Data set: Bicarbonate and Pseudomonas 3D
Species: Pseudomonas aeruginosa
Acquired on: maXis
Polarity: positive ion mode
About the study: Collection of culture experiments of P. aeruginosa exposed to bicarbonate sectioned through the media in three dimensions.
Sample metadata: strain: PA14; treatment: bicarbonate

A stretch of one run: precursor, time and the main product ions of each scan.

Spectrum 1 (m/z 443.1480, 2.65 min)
86.0569 8
126.0567 8
129.1013 8
135.0337 7
136.0636 9
144.0758 7
204.1036 9
214.0363 9
228.1391 7
233.0678 100
234.0697 32
235.0828 14
248.1224 8
251.1154 9
258.0166 8
265.0858 7
266.0996 8
288.0696 7
288.1877 10
303.1957 8
308.8778 8
313.1687 7
329.1768 15
331.0766 8
331.2119 9
362.1556 10
373.2934 7
404.2185 8

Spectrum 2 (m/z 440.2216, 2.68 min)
86.0587 13
127.0832 11
152.0587 11
155.0774 10
155.0947 10
159.0845 10
189.0863 20
211.1045 12
211.1351 13
214.1380 11
227.1343 12
233.0683 100
265.1310 10
270.1570 19
271.1571 13
275.1081 13
287.1425 11
311.1658 10
313.1967 10
315.1698 10
333.2937 13
345.6948 11
385.9927 11
393.2594 11
424.2349 10
433.1287 10
438.1730 11
440.2223 14

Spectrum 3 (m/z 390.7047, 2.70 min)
127.0878 31
141.0993 15
143.1148 14
149.0234 21
155.0827 25
175.1199 14
178.1488 14
185.1153 14
187.1065 100
188.0764 17
199.1053 14
204.1350 13
211.1080 22
242.1576 13
251.0746 15
253.1293 32
256.1713 14
268.1288 24
270.1578 34
280.1427 16
289.1505 13
292.1259 19
299.9958 13
302.1703 14
327.1754 67
329.6677 15
349.1945 14
368.1993 14

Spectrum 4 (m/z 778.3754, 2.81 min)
126.0501 15
144.0998 17
155.0833 14
161.0377 15
161.9142 13
187.1126 14
204.0924 13
218.0920 14
268.1244 15
313.2357 16
329.1482 13
361.1767 13
402.1313 14
422.1984 25
423.2001 13
438.2075 15
454.1370 14
454.2329 73
455.2221 15
516.7014 13
533.2289 13
549.1872 14
586.1857 13
592.2603 14
617.4459 13
624.2965 37
698.4315 15
778.3726 100

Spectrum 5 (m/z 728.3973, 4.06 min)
129.1013 12
147.0715 10
159.0763 10
177.0812 10
212.1503 10
227.0625 11
231.1303 11
253.0850 11
345.9907 14
351.1009 12
358.2227 12
371.1950 100
373.1937 12
411.1420 12
455.2714 12
470.4844 12
482.8660 10
488.3634 11
519.9370 10
522.5328 12
545.3228 13
558.9708 11
586.9414 10
608.2143 10
612.3638 11
639.8527 12
640.5317 10
728.4049 35

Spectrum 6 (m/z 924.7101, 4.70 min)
155.0649 11
211.1436 7
275.1672 10
600.5460 6
618.0228 8
624.9904 8
631.9369 8
660.3217 7
667.0095 6
691.7223 7
714.9061 8
718.9618 8
773.2214 7
774.2553 7
789.9539 6
806.8600 6
808.3231 9
821.8694 8
832.2278 6
872.4771 7
876.9509 7
896.8351 7
905.3979 6
921.9088 9
922.0103 100
922.1191 7
922.5970 6
923.0092 37

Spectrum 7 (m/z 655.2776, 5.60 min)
116.0676 16
173.1276 15
184.0740 14
237.0730 10
285.1654 11
288.1607 10
290.9242 18
301.0569 10
329.0506 10
331.1887 12
349.0180 10
363.0337 10
370.2196 15
371.0576 16
375.2123 14
405.7506 22
420.8762 10
428.8658 10
468.2104 11
516.3395 13
532.1137 13
537.1419 10
543.1291 11
549.6294 14
572.6445 13
613.2787 10
637.2705 12
655.2739 100

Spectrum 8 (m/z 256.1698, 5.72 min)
72.9360 10
105.0332 8
117.0561 9
119.0831 8
134.0744 8
147.0569 8
158.0583 25
159.0653 100
160.0699 16
160.1005 10
160.9392 8
168.0545 9
168.0813 14
172.0738 76
173.0812 15
181.0738 9
182.0953 8
183.0667 9
183.9931 9
184.0751 67
185.0813 32
185.1273 9
186.0909 12
187.1152 9
198.0914 35
199.0955 13
210.0803 12
256.1708 19

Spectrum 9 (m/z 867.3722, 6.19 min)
104.0190 4
234.9689 5
237.1434 4
252.3138 4
265.2540 4
277.8647 5
288.8663 4
325.1821 4
353.1410 4
364.8120 5
437.1908 13
438.1937 7
442.9761 5
449.2865 4
453.0020 5
453.1665 100
453.2320 4
454.1692 39
455.1737 16
456.1663 7
456.5604 4
555.0999 5
606.5579 4
672.8701 4
695.9639 5
750.3171 5
753.0748 4
832.2513 4

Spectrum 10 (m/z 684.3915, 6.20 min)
83.9800 2
259.1285 2
270.1190 2
270.1849 100
271.1884 16
272.1998 24
272.2581 2
273.2039 6
437.1943 5
438.1940 4
557.2649 3

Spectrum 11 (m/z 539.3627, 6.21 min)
270.1856 100
271.1876 20
272.1996 45
272.2365 3
273.2040 6

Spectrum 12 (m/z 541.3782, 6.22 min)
270.1850 81
271.1895 19
272.1999 100
273.2036 18

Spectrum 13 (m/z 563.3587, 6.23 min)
100.0731 14
172.0774 12
194.0880 13
225.1133 13
241.1145 12
249.1438 12
252.1871 13
267.1407 16
270.1859 16
272.2013 12
279.1879 15
284.1353 12
291.1955 18
292.1680 40
293.1694 39
293.2153 12
294.1833 100
294.2160 14
295.1933 24
296.0829 14
303.1605 14
312.9993 14
323.0487 13
324.2503 16
354.1609 15
368.1031 15
381.1957 12
497.1165 12

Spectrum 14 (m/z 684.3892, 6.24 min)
125.9404 12
218.9348 12
247.8903 16
262.8891 20
263.0857 12
270.1862 100
271.1943 28
272.2012 43
273.2035 25
292.1625 14
309.1952 13
331.1411 12
351.0740 14
351.2342 15
358.9692 13
400.9592 14
413.0861 16
413.1952 19
429.0710 15
432.1233 13
479.1201 13
491.2130 13
500.9620 15
501.2557 12
507.2011 13
512.1780 15
514.9754 12
584.3280 12

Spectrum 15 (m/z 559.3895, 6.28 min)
96.9481 5
156.1710 6
179.8295 6
191.0320 5
215.1487 5
237.8480 5
259.2109 7
260.1860 5
269.7047 5
270.1844 55
271.1871 8
272.2014 98
273.2036 24
279.0589 5
287.1604 5
288.1472 4
288.1975 100
288.2557 4
289.1592 4
289.2012 21
290.2015 5
295.2221 5
310.1824 5
320.1894 6
338.0428 5
348.2238 5
394.2219 6
477.1320 4

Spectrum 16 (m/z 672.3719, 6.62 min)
114.0503 14
144.0650 25
149.1298 12
162.0745 22
163.0845 14
179.1474 13
261.0424 12
308.0533 11
315.1882 12
320.0368 13
322.1990 11
323.1704 12
326.9189 13
331.2207 12
339.2888 100
340.2926 45
407.1846 12
411.1539 11
417.9688 11
442.3398 13
454.1571 15
456.8256 11
461.1011 11
466.9159 14
475.2905 11
541.0225 11
617.3555 11
628.4435 11

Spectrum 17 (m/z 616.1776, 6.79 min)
148.0858 13
163.1484 15
164.9332 16
171.1014 14
232.0621 15
232.8866 14
292.9929 13
307.0641 13
307.1895 23
327.1606 14
333.2143 15
337.1008 17
341.2009 14
370.6790 12
372.1769 13
421.3620 20
437.2126 13
476.4145 12
480.8546 15
491.3024 12
543.1759 13
557.1634 23
558.1692 19
558.1985 15
561.3704 13
600.4692 14
614.1965 18
616.1797 100

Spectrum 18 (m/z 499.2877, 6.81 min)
86.0936 7
104.1058 22
111.0788 7
120.9657 12
124.9960 18
149.1358 9
164.0088 16
164.1017 9
169.0428 8
183.0944 7
184.0728 100
185.0761 17
185.9910 7
186.0778 13
199.0293 8
211.1285 19
248.0033 7
258.1060 8
325.0923 8
327.9839 7
330.1702 7
339.2910 26
340.2977 8
348.2828 8
366.0203 7
437.2037 10
459.2483 13
499.2861 22

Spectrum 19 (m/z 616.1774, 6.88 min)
100.0793 11
164.9163 11
164.9662 16
188.1118 11
189.0262 11
266.0901 12
275.1049 11
288.1960 14
289.1808 12
291.1998 11
295.2188 16
309.1469 12
314.0840 12
316.1377 12
317.1174 11
320.2295 12
372.1882 11
373.1629 12
401.6927 13
405.0863 13
408.6829 14
424.9519 11
486.6647 12
516.2629 13
557.1644 42
558.1678 17
596.8989 13
616.1779 100

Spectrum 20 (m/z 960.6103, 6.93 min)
142.0214 5
198.0544 6
216.0654 9
269.2018 5
289.1397 5
293.2100 5
303.1987 5
308.2887 6
339.2890 24
340.2952 15
340.3447 5
420.2532 5
421.8753 5
448.0229 5
462.3000 29
464.3181 5
480.3080 100
481.3102 39
481.3854 5
482.3082 8
482.3498 5
483.8396 6
493.4979 5
635.3942 5
673.8804 5
706.1684 5
799.4405 5
868.2075 5

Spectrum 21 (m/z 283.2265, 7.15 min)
84.9576 5
85.0804 5
91.0520 5
92.9502 5
95.0833 11
97.0635 6
111.1166 5
118.0657 5
127.1123 5
128.0517 4
146.0594 24
147.0669 19
147.0931 6
174.0573 10
175.0625 46
185.9830 7
186.0546 100
187.0575 5
188.0695 22
199.0610 14
199.8631 5
200.0698 12
200.1105 5
201.0774 5
202.0840 6
213.0747 5
226.0836 8
228.1035 6

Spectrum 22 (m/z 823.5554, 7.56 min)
149.0618 11
171.1425 12
184.0737 11
185.0161 10
204.0777 11
238.8572 11
264.2638 13
311.2643 17
319.9265 12
320.1078 10
323.2702 12
359.2742 10
379.1659 14
417.1888 13
423.3297 11
449.3784 15
463.2590 10
477.1944 10
497.4577 15
508.8274 11
527.3201 100
528.3199 32
552.3112 10
561.3014 17
583.2568 12
625.6607 13
726.5494 13
808.6556 10

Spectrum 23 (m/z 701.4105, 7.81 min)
124.9989 15
152.1236 9
165.1706 7
181.1623 8
184.0742 100
184.1659 11
185.0783 17
199.8184 10
247.1779 7
268.0686 8
289.2181 8
290.0638 9
295.2224 8
307.2974 8
315.1040 7
321.2385 11
334.3291 7
335.2166 8
365.1296 7
366.3073 12
377.2558 7
384.9121 7
395.2450 10
401.2787 8
422.2642 8
569.5620 7
605.5594 8
701.4139 22

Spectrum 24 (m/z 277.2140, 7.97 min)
71.9833 11
83.0826 19
84.0220 11
91.0511 15
105.0657 15
112.9935 15
120.0765 16
121.0253 16
122.0274 16
128.0621 13
134.1020 10
146.0586 14
147.0667 31
149.0205 100
156.0815 12
162.0532 10
169.9124 10
174.0569 12
175.0290 10
175.0623 67
176.0621 11
188.0764 13
189.0774 10
202.0857 24
204.0950 10
218.0918 12
230.1139 14
259.1128 17

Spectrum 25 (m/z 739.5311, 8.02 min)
164.9281 7
171.1402 8
184.0705 8
193.1258 7
211.0658 7
211.1323 7
327.2286 8
335.2637 7
347.1859 7
359.1357 6
363.1853 6
366.2716 6
369.2450 7
371.2109 7
377.2682 6
381.2611 100
381.3215 7
382.2659 29
382.3304 8
395.0473 8
395.2290 7
454.2385 7
465.1659 8
465.3160 7
570.3636 8
624.1664 8
703.4834 6
706.4495 6

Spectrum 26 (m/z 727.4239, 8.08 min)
111.0391 8
134.0997 8
161.1346 9
184.0697 14
211.0455 8
227.0564 9
239.1597 12
240.2391 9
315.1050 20
316.1032 8
321.2475 11
343.2267 11
363.2570 8
376.2448 8
389.1901 8
401.2721 12
405.2034 8
427.3112 9
435.3061 27
436.3145 23
457.1875 9
463.2128 8
531.2844 17
531.3573 9
581.3619 17
582.3751 20
650.1559 9
727.4229 100

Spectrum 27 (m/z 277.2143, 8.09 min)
91.0492 12
93.0518 13
104.0454 12
117.0514 12
131.0806 14
133.0888 12
134.0560 18
136.0921 13
146.0594 22
147.0669 10
149.0220 62
150.0272 10
150.0953 11
160.0779 15
175.0623 100
176.0641 33
188.0687 15
189.0755 11
192.1518 11
202.0833 20
207.1364 10
216.1616 11
217.1095 13
221.0610 11
230.1159 10
251.1469 14
274.1758 10
275.1769 10

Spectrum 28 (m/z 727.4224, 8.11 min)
86.0935 18
164.9161 14
184.0676 12
205.1922 12
239.1613 15
288.1937 13
291.2388 12
304.2306 14
305.2578 12
315.1063 34
321.1968 15
347.2569 18
348.2413 13
349.2384 23
361.2737 13
363.2979 15
374.2223 16
402.2375 17
409.1842 12
435.3109 55
436.3163 24
446.1897 14
461.3269 15
515.4803 13
542.4925 23
581.3694 13
666.4796 14
727.4230 100

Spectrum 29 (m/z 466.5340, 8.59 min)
93.0690 13
107.0823 9
110.0712 15
118.9745 9
166.0708 11
184.0712 11
185.0055 11
212.0863 13
214.0885 13
215.0756 10
217.1943 11
219.2086 9
225.1642 12
242.2908 13
288.1807 10
298.2797 11
327.2247 10
341.2844 10
341.9350 10
355.2582 9
359.2144 17
410.4042 10
420.2642 10
420.9043 9
421.3449 13
448.2924 9
450.5427 12
466.5358 100

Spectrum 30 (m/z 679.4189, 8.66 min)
153.0910 3
184.0713 5
260.1346 4
261.2258 3
267.1241 3
268.1216 3
293.1729 3
294.1676 3
311.2614 4
319.1337 3
319.2547 3
321.1976 3
321.2407 6
324.1921 8
331.1343 3
348.2162 4
349.3188 3
351.2506 4
357.2901 4
375.2930 5
379.2870 9
380.2926 5
401.2265 4
415.1700 3
434.2008 5
558.5475 4
618.5571 3
679.4191 100

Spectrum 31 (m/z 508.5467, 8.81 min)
121.0960 10
124.0827 9
127.0833 10
146.0079 8
169.1904 8
183.1315 13
197.0774 8
213.0140 8
221.0464 8
240.2701 9
256.2651 15
257.9402 12
274.0543 8
280.1660 8
281.1551 8
305.2520 8
306.2112 8
319.2629 10
335.1682 10
339.2393 10
402.3068 9
428.3477 9
447.2754 10
463.3586 9
465.2563 8
469.3729 9
506.4283 12
508.5471 100

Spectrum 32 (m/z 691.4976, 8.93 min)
113.1267 16
124.9965 12
125.0676 15
125.0907 16
151.1541 14
177.1074 12
184.0730 22
195.1114 14
207.0991 11
293.2036 12
305.9186 16
322.1422 12
323.1884 14
335.2318 14
350.2741 12
352.3046 15
359.2107 12
377.3063 13
378.2695 12
378.3103 13
387.1651 13
390.3122 13
405.3260 12
421.1955 13
427.2082 13
457.2977 12
576.4988 13
691.4927 100

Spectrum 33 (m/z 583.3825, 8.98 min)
151.1270 8
177.1151 11
199.1692 8
239.1659 18
240.1666 9
272.1219 8
276.1649 12
283.1676 10
286.3091 9
295.1873 10
298.1294 9
303.2296 14
305.2398 9
319.2796 10
354.2394 8
367.2224 8
385.2205 53
386.2191 27
397.1866 10
414.2463 8
419.3352 9
437.3242 29
438.3272 21
488.9992 13
490.0108 9
497.3911 12
509.7559 8
583.3854 100

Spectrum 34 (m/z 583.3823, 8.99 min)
140.1466 5
164.9199 6
174.1147 6
177.1707 7
187.0795 6
199.1722 6
214.1173 7
229.8562 6
239.1626 32
249.1437 6
269.1723 6
287.1993 8
301.1388 8
306.1060 6
307.1189 6
307.1990 6
308.2033 7
332.1619 6
371.2651 7
372.2027 6
385.2197 32
386.9573 6
391.2627 6
421.2644 6
437.3261 23
478.4588 6
543.1651 7
583.3800 100

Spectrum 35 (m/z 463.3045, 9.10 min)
107.0823 17
108.1030 17
133.0818 22
135.0312 19
135.1144 21
136.0658 24
138.0625 21
164.0890 17
171.0882 20
172.9837 20
181.0791 19
189.1600 18
205.1214 18
227.2031 20
231.1422 21
241.0808 23
247.0900 23
284.2361 18
321.6536 18
351.1788 43
379.1497 20
385.3016 20
394.2019 18
411.2826 19
415.3157 18
417.3241 30
461.3500 19
463.3044 100

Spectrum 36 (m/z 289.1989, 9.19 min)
118.0638 4
123.0813 3
125.0630 3
129.0676 6
132.0529 3
133.0510 5
133.1115 3
146.0587 13
147.0673 17
148.0774 4
149.0740 3
149.1056 3
159.0807 3
159.1133 4
163.0566 3
168.2012 3
174.0526 3
175.0620 100
176.0665 20
176.0919 3
184.9999 3
187.0560 4
188.0713 35
189.0730 12
201.0703 5
202.0870 7
287.1859 6
289.1983 22

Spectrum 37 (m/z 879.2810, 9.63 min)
116.0548 4
127.0449 4
128.1435 4
142.0253 6
172.1163 5
172.1401 5
190.0438 4
195.0584 4
207.8118 5
227.2058 4
268.0580 4
304.9802 5
305.9803 8
371.1526 4
389.3423 4
471.1067 100
472.1089 32
473.1030 59
474.1052 22
475.1113 7
475.1485 5
525.1657 4
605.5439 5
641.5013 4
673.6142 4
689.6319 5
781.5394 4
788.4900 4

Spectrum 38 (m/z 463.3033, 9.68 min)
113.0547 18
123.1232 18
149.1298 19
181.0682 17
209.0458 16
214.2500 18
223.0749 17
225.0715 18
229.0914 23
242.2818 16
253.2583 17
254.2558 21
256.0912 18
259.2565 23
305.2129 16
319.2549 16
327.2280 16
329.2367 17
333.0828 16
361.0247 18
372.2986 19
393.4085 18
417.3339 30
460.3885 16
461.3137 29
461.3594 29
461.4383 17
463.3028 100

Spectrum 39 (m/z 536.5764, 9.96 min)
62.9897 7
83.0788 9
93.0689 7
97.0594 8
97.0967 10
135.1119 7
145.1043 7
159.1158 9
161.1356 7
184.0717 7
190.1231 17
236.1286 19
254.1423 15
254.2818 7
282.2791 10
282.3206 11
284.2882 13
352.3861 7
361.2021 8
381.7959 7
384.3691 7
450.2047 7
490.8120 7
520.6339 7
533.2733 7
533.3777 9
534.5703 13
536.5761 100

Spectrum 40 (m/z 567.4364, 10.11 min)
95.0854 9
99.0792 9
101.0678 13
105.0676 9
125.0674 9
151.0928 9
175.1085 23
193.1207 15
193.1585 9
202.1199 52
203.1201 10
220.1316 22
221.1379 11
223.1639 11
230.1204 15
231.1267 9
248.1269 100
249.1284 17
266.1380 52
267.1453 12
284.3262 9
288.1331 13
378.2620 13
426.3986 11
460.2775 12
564.4531 9
564.6024 17
565.5938 10

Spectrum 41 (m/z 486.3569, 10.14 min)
95.0821 9
97.0950 8
107.0825 9
109.0954 9
159.0861 9
189.1684 10
195.1755 9
217.1214 8
221.1498 8
223.2179 8
226.1230 9
230.2487 9
255.2884 9
256.2890 8
258.2818 14
260.1571 16
262.1042 20
263.1127 8
289.2315 8
319.2166 9
374.2327 45
375.2285 17
453.3324 9
465.5221 24
483.5325 22
484.2866 8
484.5406 19
486.3594 100

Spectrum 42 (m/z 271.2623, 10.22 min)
91.0509 16
107.0559 20
107.0781 18
111.0766 27
119.0815 18
120.0501 19
120.0893 16
124.0852 16
130.0641 17
131.0590 23
137.1134 16
146.0611 26
147.0646 24
148.0865 48
149.0930 17
159.0674 38
172.0740 42
175.0616 100
184.0763 46
185.0776 20
185.0817 18
186.0544 67
188.0697 60
199.1032 21
201.0730 21
229.1094 18
230.1375 60
258.2045 19

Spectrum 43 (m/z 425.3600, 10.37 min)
81.0726 12
95.0488 11
95.0837 11
97.1025 12
101.0678 10
107.0842 12
118.0848 10
123.0437 9
123.1154 10
127.0582 12
127.1053 12
154.1649 13
163.0971 10
173.1271 12
178.1695 11
195.1721 12
237.0081 10
243.2457 10
267.2189 15
311.2781 11
333.2312 10
351.3158 10
367.3546 10
368.2286 10
377.3436 12
380.0165 10
385.1682 10
425.3611 100

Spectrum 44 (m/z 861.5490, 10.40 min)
205.1383 8
249.1078 8
415.1766 93
416.1752 14
417.1873 9
471.2394 100
471.3115 8
472.2418 19
527.3019 74
528.3037 34
529.3000 16
530.3214 8
563.2269 17
564.2279 12
581.2362 47
582.2415 33
583.2438 9
583.3647 16
619.2969 11
620.2933 14
637.3120 35
675.3517 12
676.3669 15
693.3604 16
694.3664 14
731.4187 31
732.4212 9
861.5567 8

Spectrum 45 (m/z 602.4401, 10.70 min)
121.0979 9
124.0834 19
137.1323 8
179.0730 10
180.9826 9
189.0492 11
195.0668 8
204.0181 9
207.0654 20
215.1337 9
223.1135 9
225.0763 66
251.1717 8
260.1649 12
281.1393 9
307.3002 8
319.2621 8
345.2989 8
362.2003 9
433.2621 16
490.3213 15
491.3116 9
492.3318 15
545.3774 10
545.4262 12
599.5266 8
600.4285 16
602.4360 100

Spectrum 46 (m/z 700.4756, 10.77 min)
107.9664 7
133.0861 7
184.0747 12
209.1117 8
231.1447 7
263.1016 10
266.1671 7
267.2708 8
280.1882 9
292.1540 11
305.2404 8
307.2545 9
317.1766 8
320.1494 25
321.1508 7
333.2675 11
365.1909 10
394.3747 9
395.2199 8
416.2105 10
445.2538 8
528.3374 13
533.1077 7
587.3296 8
588.3552 8
640.4560 19
697.4627 9
700.4742 100

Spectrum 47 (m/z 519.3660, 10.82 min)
88.0730 4
124.0860 8
128.1091 3
193.1575 5
235.0538 4
255.2711 4
257.1483 4
270.2779 4
284.2827 3
293.1555 3
295.1176 6
333.2823 4
349.2253 4
351.2491 4
402.3097 4
407.2426 12
408.2538 10
463.2976 5
470.3152 4
471.4132 7
473.3983 7
473.4424 4
474.4368 4
480.5161 11
517.0299 4
517.3509 5
517.4279 6
519.3648 100

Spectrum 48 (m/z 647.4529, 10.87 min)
82.9433 16
124.0761 15
125.0812 14
168.9528 18
173.1174 18
194.0942 14
198.0774 15
256.0666 15
258.1511 14
262.2563 25
264.2678 29
264.3003 15
272.1951 15
280.2693 25
288.1916 16
310.1792 14
333.2435 15
341.3112 14
405.1884 16
470.3815 15
477.3177 14
535.3301 28
589.2945 14
604.4998 15
627.5090 16
645.4985 19
645.5452 35
647.4575 100

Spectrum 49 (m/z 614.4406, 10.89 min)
101.0719 7
109.0994 8
121.0630 7
132.8961 7
133.0831 7
153.0958 8
165.0892 7
166.0990 7
250.0893 9
266.1676 6
277.2154 6
313.2747 11
315.3320 10
321.1760 6
384.8880 7
385.2235 7
390.1891 7
393.3024 7
421.2988 8
431.4545 8
502.3160 20
503.3137 13
544.3245 6
562.2363 7
571.3793 7
612.4866 7
612.6418 11
614.4407 100

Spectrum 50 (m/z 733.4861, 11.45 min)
101.0678 12
184.0722 100
185.0753 15
205.0898 11
206.0842 12
207.0988 14
219.0229 11
249.1342 12
251.0959 11
252.2753 14
272.1809 12
289.1935 11
297.0972 14
324.3038 12
351.0999 12
433.1815 14
511.1930 13
520.5839 12
534.5455 11
575.2147 12
591.4814 14
615.3810 13
619.3965 14
630.3779 11
673.4755 12
730.5182 12
731.5245 19
733.4880 77

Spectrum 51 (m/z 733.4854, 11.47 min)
91.0414 5
96.9204 6
109.0743 5
137.1412 6
151.1465 5
184.0726 100
184.1302 6
185.0755 10
186.0499 5
195.1028 7
210.0356 5
223.0362 6
261.0799 8
279.0851 12
288.1900 7
297.0943 10
335.2119 8
353.1581 12
452.2525 6
454.7585 5
591.5308 8
601.5101 6
621.3521 6
673.4538 14
674.4745 6
684.6243 6
730.5276 12
733.4866 58
